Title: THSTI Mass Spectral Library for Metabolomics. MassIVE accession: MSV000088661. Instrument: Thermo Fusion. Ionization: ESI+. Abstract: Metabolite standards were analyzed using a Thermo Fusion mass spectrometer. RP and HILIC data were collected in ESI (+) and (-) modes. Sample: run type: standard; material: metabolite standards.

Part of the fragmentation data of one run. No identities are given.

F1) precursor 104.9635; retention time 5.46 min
63.0843:26 68.9507:26 81.0010:159 91.0582:999 93.0374:61 95.0168:235 95.0499:56 96.9955:225 101.9371:30

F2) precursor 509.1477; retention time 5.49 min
62.9066:110 80.0963:88 112.8546:95 213.1426:107 331.8726:105 355.4108:116 407.1183:112 460.2264:104 491.1407:147 509.1485:999

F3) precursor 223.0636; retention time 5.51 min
62.9335:707 69.0487:863 85.0047:829 102.9239:761 209.0127:999

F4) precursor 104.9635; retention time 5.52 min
81.0010:110 90.9486:30 91.0582:999 93.0375:109 95.0168:196 95.0497:54 96.9961:148

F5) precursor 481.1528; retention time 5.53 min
87.9331:161 94.1133:154 195.0888:157 266.1790:171 397.6501:167 449.1310:999 459.3463:165 481.1573:372

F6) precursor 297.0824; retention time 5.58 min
59.0299:189 98.8840:172 109.0313:173 148.0527:159 151.1678:140 154.0310:155 166.0213:154 263.7512:164 267.0013:222 283.0325:999 290.1082:171

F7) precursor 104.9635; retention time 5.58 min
81.0010:147 91.0582:999 92.9331:29 93.0374:35 95.0168:206 95.0499:51 96.9961:209

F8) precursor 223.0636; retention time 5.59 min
51.1476:224 60.6400:189 81.3650:195 92.5483:187 93.5903:209 142.5587:187 173.5219:999 173.5322:170 179.4678:220 209.0128:318

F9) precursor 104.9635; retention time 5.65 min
77.0292:27 81.0010:154 87.0712:32 91.0577:999 93.0375:135 95.0167:169 95.0498:48 96.8600:30 96.9954:209 101.9664:34

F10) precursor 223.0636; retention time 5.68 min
63.0361:833 76.8849:879 105.8494:805 132.1639:961 161.8159:869 179.9536:999

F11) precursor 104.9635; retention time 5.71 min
69.8844:28 81.0010:196 90.9484:31 91.0582:999 93.0376:151 95.0163:232 95.0498:65 96.9960:155

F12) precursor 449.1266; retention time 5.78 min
52.0248:39 57.9478:40 59.0151:34 59.0355:29 180.8830:38 220.8370:41 226.0060:34 234.1656:36 235.1049:37 245.0652:51 284.3091:37 329.1401:36 347.0979:191 449.1273:999

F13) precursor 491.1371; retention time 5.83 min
52.0361:60 55.9300:54 63.9459:53 69.0872:60 79.8867:78 259.8339:52 277.3333:53 294.9921:67 355.8713:69 394.9341:62 491.1379:999

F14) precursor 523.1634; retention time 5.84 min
50.0729:101 79.9476:116 105.8773:120 468.3702:126 491.1374:999 507.5122:125 523.1627:785

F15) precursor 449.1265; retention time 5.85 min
56.9643:44 245.0654:53 298.0935:52 347.0979:238 449.1268:999

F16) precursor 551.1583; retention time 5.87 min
59.0256:54 72.0904:61 162.0879:55 303.9171:62 466.8516:56 470.7901:59 494.8451:60 512.3033:57 551.1578:999

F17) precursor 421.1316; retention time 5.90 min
104.9106:59 134.9646:58 147.8902:59 191.8272:68 287.0761:90 353.9846:70 389.1061:999 421.1342:111

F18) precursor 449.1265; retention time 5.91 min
189.1520:71 230.0100:70 231.8790:57 270.7214:73 271.8705:62 273.0359:58 281.0056:63 347.0963:195 449.1272:999

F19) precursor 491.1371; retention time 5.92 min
59.9644:59 60.0170:62 88.1173:62 125.9093:74 149.1161:61 204.1222:66 271.8656:67 292.2951:65 307.0734:60 389.1083:76 435.3427:70 491.1361:999

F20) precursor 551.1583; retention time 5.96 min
61.0927:48 251.2635:52 313.0418:55 449.1317:84 551.1581:999

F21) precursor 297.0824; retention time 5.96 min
50.6311:58 55.8074:46 61.1307:44 71.1440:50 73.5357:55 99.5820:49 100.7758:52 121.6060:53 148.2664:53 173.5215:999 176.8867:60 225.0446:62 283.0326:279

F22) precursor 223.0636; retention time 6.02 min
50.9248:61 52.2107:66 52.7870:65 53.8359:73 56.4566:58 58.2806:72 58.7087:67 75.8006:71 78.2567:67 84.3178:71 89.7044:59 94.6714:64 108.1846:72 114.8624:62 148.7094:71 173.5210:999 190.6707:80 216.3209:75

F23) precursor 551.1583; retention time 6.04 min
73.0755:43 109.9791:45 115.0622:47 138.9259:45 274.8483:43 371.3250:47 385.7011:48 402.8621:48 404.2968:48 551.1588:999

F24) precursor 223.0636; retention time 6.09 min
101.9000:771 127.1688:650 159.1989:700 162.9987:688 166.9055:728 182.0660:830 184.8326:707 209.0132:999

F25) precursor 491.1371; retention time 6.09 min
86.1196:57 91.1233:59 317.9832:59 340.8710:54 371.0583:58 389.1101:240 414.2108:56 465.2463:82 491.1372:999

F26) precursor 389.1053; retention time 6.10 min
104.9313:57 164.8817:63 185.0432:99 186.8958:57 287.0740:485 329.0866:88 389.1061:999

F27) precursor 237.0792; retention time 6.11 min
77.0124:232 89.0564:272 113.9561:248 118.0871:221 198.8747:251 223.0655:999

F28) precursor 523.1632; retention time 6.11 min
63.9829:79 102.9180:82 143.1664:82 173.9098:90 186.7818:93 373.7826:81 410.1831:108 425.3976:97 452.2136:84 491.1367:862 506.7240:100 523.1640:999

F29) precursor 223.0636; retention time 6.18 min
54.9069:903 74.9792:999 83.9880:839 149.1462:954

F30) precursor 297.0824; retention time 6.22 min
66.0713:208 68.0581:226 123.8333:261 124.0782:233 172.9856:200 267.0010:348 267.8808:269 281.0547:246 283.0336:999

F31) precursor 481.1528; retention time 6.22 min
64.0005:218 74.9861:202 94.9375:222 144.0578:235 169.9845:210 176.9558:213 384.4553:244 399.2629:266 421.9814:293 435.0100:244 449.1302:999 481.1553:493

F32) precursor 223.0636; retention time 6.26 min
53.8881:86 56.3565:88 57.7922:87 64.6284:90 69.6927:140 72.9716:83 86.8311:105 112.3504:98 118.5492:82 137.4259:110 148.1094:127 163.2699:104 170.3214:100 173.5250:999

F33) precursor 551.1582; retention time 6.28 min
120.1412:48 340.2428:56 356.6720:55 449.1307:194 472.9525:53 495.1640:52 497.9686:52 551.1589:999

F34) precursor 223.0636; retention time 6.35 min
55.0277:820 58.0729:661 61.9751:679 70.0022:682 84.0804:666 84.9188:727 84.9603:871 88.8761:634 112.0140:662 209.0129:999

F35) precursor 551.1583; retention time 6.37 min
96.0336:56 119.9288:51 120.0563:47 201.8089:52 264.9412:56 291.3038:60 304.8980:52 329.1305:53 347.0972:62 360.2989:56 449.1301:97 551.1588:999

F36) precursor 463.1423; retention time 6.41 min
110.0218:162 143.1363:198 376.8395:196 381.0035:233 431.1199:999 463.1468:796

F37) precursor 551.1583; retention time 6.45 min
102.9287:60 207.0879:46 237.1087:54 303.6853:57 381.8823:49 384.0012:52 449.1307:194 474.7138:49 517.9778:56 551.1593:999

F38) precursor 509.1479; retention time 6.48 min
56.0648:255 147.8709:245 167.0389:219 227.1560:228 287.0744:245 384.7621:248 389.1089:253 414.8975:224 491.1404:480 509.1523:999

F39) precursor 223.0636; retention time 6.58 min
61.9541:851 69.9918:804 193.9084:794 209.0132:999

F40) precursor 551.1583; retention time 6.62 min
242.8269:49 327.8584:56 335.7282:44 390.6713:58 449.1305:202 504.4231:46 551.1588:999

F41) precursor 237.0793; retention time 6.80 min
107.0532:171 196.0833:163 223.0653:999 237.0813:304

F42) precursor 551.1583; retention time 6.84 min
63.0306:66 88.9112:54 285.6907:65 329.0386:63 449.1311:143 498.7126:67 518.8997:72 525.0651:67 551.1586:999

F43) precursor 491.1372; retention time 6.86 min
188.0209:78 241.0184:85 307.6691:73 324.8492:71 357.2760:78 389.1086:126 464.7043:74 474.5481:83 491.1375:999

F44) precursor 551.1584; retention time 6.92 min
86.9120:61 111.1245:60 117.1044:58 122.1572:52 245.0638:64 271.9690:58 449.1306:104 518.6110:61 551.1595:999

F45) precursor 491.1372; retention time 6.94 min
91.9148:69 129.0689:61 155.1991:70 185.9561:61 215.8041:59 220.1781:59 267.7405:59 287.0764:70 329.0868:100 387.9058:68 389.1093:262 491.1383:999

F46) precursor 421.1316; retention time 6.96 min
60.0485:56 108.0613:57 141.0588:72 191.8696:59 239.1367:55 248.9376:61 287.0751:128 319.1010:59 389.1060:999 421.1347:120

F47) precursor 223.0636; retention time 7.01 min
54.9612:999 82.0081:912 169.1887:976 180.1148:958 195.1483:937

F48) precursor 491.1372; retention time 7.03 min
59.0884:51 61.9460:57 243.7777:56 288.6892:60 301.3377:61 325.1280:76 389.1088:232 491.1377:999

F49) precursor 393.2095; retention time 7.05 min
50.1194:50 59.8639:41 71.5492:40 91.6785:44 104.6562:38 114.2789:45 117.5682:49 132.3236:41 173.5171:197 173.5266:289 390.6203:49 393.2101:999

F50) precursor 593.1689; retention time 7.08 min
54.9106:56 64.0409:56 65.0549:58 78.9156:59 593.1697:999

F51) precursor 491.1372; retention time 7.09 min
51.9579:46 112.0952:42 191.8549:47 192.1368:43 299.6916:38 315.0146:54 336.9688:42 385.7772:41 389.1090:237 491.1378:999

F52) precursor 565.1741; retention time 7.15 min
58.9291:139 82.0296:172 142.8257:177 257.9362:199 336.1147:169 533.1504:402 548.8620:166 565.1788:999

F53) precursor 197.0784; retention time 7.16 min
78.9882:102 90.9484:169 91.9558:999 105.9355:152 119.9511:412 167.9491:106

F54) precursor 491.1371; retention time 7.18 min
202.2081:45 287.0754:73 298.0060:43 329.0873:74 383.9363:42 385.4410:47 389.1091:239 431.1203:54 437.1520:46 491.1375:999

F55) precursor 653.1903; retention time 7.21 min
129.9398:74 260.9159:67 313.1518:62 316.2808:64 653.1898:999

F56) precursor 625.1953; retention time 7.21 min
66.9355:87 340.0317:85 365.3337:92 384.6536:92 593.1694:999 625.1935:784

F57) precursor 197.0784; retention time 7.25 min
90.9482:241 91.9558:999 105.9356:122 118.9433:123 119.9513:247 173.0780:114

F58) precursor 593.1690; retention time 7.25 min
108.0211:56 191.9623:56 243.8273:55 305.6907:61 364.1623:70 383.9948:61 438.4042:56 491.1407:72 571.7974:69 593.1699:999

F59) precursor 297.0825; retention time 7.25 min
91.0579:430 107.9400:484 119.0034:623 123.0565:464 127.1266:417 190.7976:488 265.1909:488 267.0002:733 283.0324:999

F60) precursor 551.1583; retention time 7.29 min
100.1065:102 273.1449:105 293.0088:126 350.0653:105 376.6956:146 387.2411:114 407.2177:105 449.1299:178 454.8662:119 551.1581:999
